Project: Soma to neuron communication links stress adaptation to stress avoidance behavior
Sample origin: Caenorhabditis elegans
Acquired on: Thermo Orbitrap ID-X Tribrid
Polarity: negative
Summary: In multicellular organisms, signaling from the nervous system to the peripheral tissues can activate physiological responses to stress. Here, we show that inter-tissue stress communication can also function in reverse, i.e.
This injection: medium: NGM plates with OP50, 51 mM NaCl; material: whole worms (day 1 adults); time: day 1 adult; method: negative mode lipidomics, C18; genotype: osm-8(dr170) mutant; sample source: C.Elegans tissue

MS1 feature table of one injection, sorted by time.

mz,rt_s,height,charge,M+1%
503.2129,991,4.5e4,-,-
858.6662,993,2.1e5,-,-
489.2338,993,1.4e5,-,-
641.5468,993,9.8e4,-,-
477.3065,993,7.9e4,-,-
463.2545,993,7.7e4,-,-
443.3011,993,6.5e4,-,-
359.2436,993,5.4e4,-,-
507.3541,993,4.7e4,-,-
1480.1085,994,2.6e5,1,103
403.1969,994,2.5e5,-,-
297.0470,994,2.4e5,-,-
754.6181,994,2.1e5,1,41
654.5674,994,1.6e5,-,-
377.2177,994,1.3e5,-,-
750.5863,994,1.3e5,1,33
768.6342,994,1.2e5,-,-
353.2692,994,9.8e4,-,-
432.2317,994,9.1e4,-,-
485.2389,994,8.3e4,-,-
391.2334,994,7.8e4,-,-
529.2650,994,6.9e4,-,-
455.2646,994,6.7e4,-,-
301.0927,994,6.5e4,-,-
499.3273,994,6.4e4,-,-
474.2858,994,6.3e4,-,-
905.5200,994,6.1e4,-,-
573.2913,994,5.3e4,-,-
397.2954,994,5.3e4,-,-
603.3019,994,4.8e4,-,-
405.2489,994,4.7e4,-,-
702.5434,996,2.3e5,-,-
791.5543,996,2.2e5,1,50
766.5749,996,2.0e5,-,-
531.3170,996,1.0e5,-,-
535.3121,996,7.8e4,-,-
547.3121,996,7.2e4,-,-
507.2443,996,7.2e4,-,-
507.2807,996,6.1e4,-,-
376.1690,996,5.6e4,-,-
397.2228,996,5.2e4,-,-
305.1240,996,5.2e4,-,-
469.2288,996,4.7e4,-,-
362.1898,996,4.5e4,-,-
557.3330,996,4.2e4,-,-
892.5643,997,1.5e5,-,-
813.5370,997,7.1e4,-,-
559.3121,997,6.8e4,-,-
479.2495,997,6.4e4,-,-
543.2809,997,5.0e4,-,-
369.2279,997,4.6e4,-,-
476.2581,997,4.3e4,-,-
510.2188,997,4.0e4,-,-
1371.1581,999,2.0e5,1,52
411.2020,999,5.7e4,-,-
872.5798,999,5.1e4,-,-
786.6456,1000,2.4e5,-,-
327.1083,1000,5.0e4,-,-
325.3111,1000,4.7e4,-,-
686.5928,1002,8.6e4,-,-
732.5995,1002,7.9e4,-,-
309.2797,1002,4.9e4,-,-
626.5473,1003,2.6e5,-,-
890.6921,1003,2.3e5,-,-
723.5342,1003,1.6e5,-,-
639.5202,1003,6.2e4,-,-
375.2384,1003,6.2e4,-,-
337.2360,1003,5.6e4,-,-
840.5723,1005,2.0e5,1,50
820.5340,1005,8.4e4,-,-
668.5103,1005,6.2e4,-,-
499.2909,1005,5.2e4,-,-
437.2387,1005,4.1e4,-,-
834.6216,1006,1.3e5,-,-
727.5725,1006,8.6e4,-,-
519.3170,1006,6.5e4,-,-
393.2126,1006,6.4e4,-,-
427.3427,1006,5.0e4,-,-
395.3162,1006,5.0e4,-,-
575.2704,1006,5.0e4,-,-
420.2317,1006,5.0e4,-,-
309.1341,1006,4.6e4,-,-
284.1219,1006,4.6e4,-,-
559.2757,1006,4.4e4,-,-
485.3481,1006,4.2e4,-,-
267.1600,1006,4.0e4,-,-
416.2002,1006,3.6e4,-,-
461.3118,1006,3.6e4,-,-
407.2282,1006,3.6e4,-,-
798.6445,1008,2.4e5,1,55
1490.1524,1008,2.2e5,1,96
477.2338,1008,2.1e5,-,-
793.5701,1008,1.8e5,1,68
861.6408,1008,1.8e5,-,-
473.2834,1008,1.5e5,-,-
641.0902,1008,9.2e4,-,-
403.2697,1008,8.9e4,-,-
435.2595,1008,8.5e4,-,-
427.2333,1008,7.2e4,-,-
353.1966,1008,7.2e4,-,-
575.3434,1008,6.9e4,-,-
301.2171,1008,6.6e4,-,-
577.2864,1008,6.5e4,-,-
591.3020,1008,6.3e4,-,-
469.3531,1008,6.1e4,-,-
273.1706,1008,6.1e4,-,-
529.3015,1008,5.8e4,-,-
577.3227,1008,5.6e4,-,-
397.2591,1008,5.4e4,-,-
367.2486,1008,5.4e4,-,-
467.3739,1008,5.3e4,-,-
413.3269,1008,5.3e4,-,-
531.2443,1008,5.0e4,-,-
270.2154,1008,5.0e4,-,-
561.3277,1008,4.7e4,-,-
436.2264,1008,4.7e4,-,-
533.3325,1008,4.6e4,-,-
483.3324,1008,4.4e4,-,-
289.0928,1008,4.0e4,-,-
358.1949,1008,3.8e4,-,-
1484.1391,1009,2.0e5,1,76
313.1655,1009,2.0e5,-,-
874.6529,1009,1.8e5,1,76
355.1758,1009,1.3e5,-,-
517.3015,1009,1.2e5,-,-
417.2490,1009,1.2e5,-,-
493.2651,1009,1.2e5,-,-
491.2859,1009,1.0e5,-,-
471.2596,1009,9.8e4,-,-
595.5417,1009,9.7e4,-,-
425.2905,1009,7.7e4,-,-
341.1236,1009,7.4e4,-,-
703.5514,1009,7.3e4,-,-
418.2159,1009,6.9e4,-,-
591.3384,1009,6.3e4,-,-
459.2961,1009,5.8e4,-,-
357.2643,1009,5.5e4,-,-
573.3278,1009,5.4e4,-,-
290.1325,1009,5.4e4,-,-
429.2853,1009,5.2e4,-,-
439.3061,1009,5.2e4,-,-
445.2803,1009,5.1e4,-,-
415.1605,1009,5.0e4,-,-
441.3216,1009,4.8e4,-,-
353.1601,1009,4.8e4,-,-
559.3484,1009,4.6e4,-,-
369.2825,1009,3.6e4,-,-
848.6371,1011,9.3e4,1,65
441.2489,1011,5.7e4,-,-
907.5352,1011,5.5e4,-,-
311.1135,1011,5.3e4,-,-
385.2956,1011,5.2e4,-,-
373.2592,1011,4.9e4,-,-
499.2544,1011,4.9e4,-,-
254.2205,1011,4.2e4,-,-
427.2697,1011,4.2e4,-,-
411.3113,1011,4.1e4,-,-
485.3116,1011,3.9e4,-,-
957.6873,1012,2.0e5,1,60
796.5850,1012,1.8e5,-,-
894.5805,1012,1.6e5,1,42
815.5524,1012,7.5e4,-,-
878.6602,1012,5.9e4,-,-
866.5884,1014,9.8e4,-,-
743.6065,1015,2.6e5,1,50
715.5513,1015,2.1e5,-,-
746.5700,1015,1.3e5,-,-
274.1011,1015,4.1e4,-,-
436.1820,1015,4.0e4,-,-
893.6671,1017,2.4e5,-,-
972.6952,1017,2.2e5,1,54
866.6477,1017,1.9e5,1,48
798.5623,1018,8.0e4,-,-
838.5931,1020,2.6e5,1,61
822.6006,1020,1.8e5,1,44
989.7134,1020,5.4e4,-,-
655.5067,1022,4.5e4,-,-
640.5882,1023,1.4e5,1,39
995.7265,1023,1.1e5,-,-
798.6006,1025,5.5e4,-,-
387.0258,1026,5.1e4,-,-
741.5670,1026,4.9e4,-,-
653.5358,1028,2.5e5,1,46
681.5577,1028,7.7e4,-,-
768.5908,1028,6.3e4,-,-
280.2361,1028,5.6e4,-,-
454.1926,1028,4.9e4,-,-
866.3370,1029,2.3e5,-,-
828.3918,1029,2.1e5,-,-
954.6849,1029,1.1e5,-,-
708.6143,1029,1.0e5,1,49
746.5696,1029,8.3e4,-,-
876.6595,1029,6.1e4,-,-
884.6739,1029,4.0e4,-,-
810.6011,1031,2.1e5,-,-
811.6044,1031,1.8e5,-,-
752.5496,1031,1.0e5,-,-
800.5777,1031,7.8e4,-,-
257.2396,1031,6.9e4,-,-
847.6886,1031,6.5e4,-,-
